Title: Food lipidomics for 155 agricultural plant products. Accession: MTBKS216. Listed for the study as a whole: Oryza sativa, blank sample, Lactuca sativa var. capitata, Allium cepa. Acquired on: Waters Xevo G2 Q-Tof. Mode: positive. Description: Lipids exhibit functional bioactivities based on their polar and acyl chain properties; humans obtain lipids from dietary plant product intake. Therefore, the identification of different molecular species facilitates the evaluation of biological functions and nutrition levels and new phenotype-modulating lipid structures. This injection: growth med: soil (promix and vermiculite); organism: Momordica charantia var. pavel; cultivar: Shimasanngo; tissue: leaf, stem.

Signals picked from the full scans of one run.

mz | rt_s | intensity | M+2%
161.0472 | 19 | 3.8e2 | -
217.1079 | 19 | 3.6e2 | -
371.1467 | 19 | 1.5e3 | -
235.0861 | 19 | 8.4e2 | -
153.1284 | 19 | 7.8e2 | -
268.1067 | 19 | 4.8e2 | -
207.1414 | 20 | 8.8e2 | -
267.1606 | 20 | 7.1e2 | -
133.0521 | 20 | 4.6e2 | -
453.3376 | 20 | 4.4e2 | -
207.0542 | 20 | 8.3e2 | -
167.1090 | 20 | 7.5e2 | -
287.0544 | 20 | 6.9e2 | -
169.1329 | 20 | 6.6e2 | -
153.1325 | 20 | 5.9e2 | -
483.1898 | 20 | 5.9e2 | -
200.0677 | 20 | 5.7e2 | -
145.0527 | 20 | 5.5e2 | -
487.0617 | 20 | 5.3e2 | -
130.1599 | 20 | 4.7e2 | -
247.1368 | 20 | 4.1e2 | -
239.1334 | 20 | 3.3e2 | -
469.1995 | 20 | 1.3e3 | -
478.2270 | 20 | 1.2e3 | -
197.1186 | 20 | 1.0e3 | -
135.1194 | 20 | 1.0e3 | -
191.1457 | 20 | 9.5e2 | -
653.4213 | 20 | 6.1e2 | -
668.4466 | 20 | 5.2e2 | -
305.1079 | 20 | 4.8e2 | -
503.2063 | 20 | 4.4e2 | -
249.1581 | 20 | 3.8e2 | -
187.0785 | 20 | 3.7e2 | -
295.1053 | 21 | 1.4e3 | -
209.1568 | 21 | 1.4e3 | -
191.1423 | 21 | 9.4e2 | -
200.0751 | 21 | 7.6e2 | -
371.2106 | 21 | 3.9e2 | -
133.1052 | 21 | 3.9e2 | -
115.0421 | 21 | 3.7e2 | -
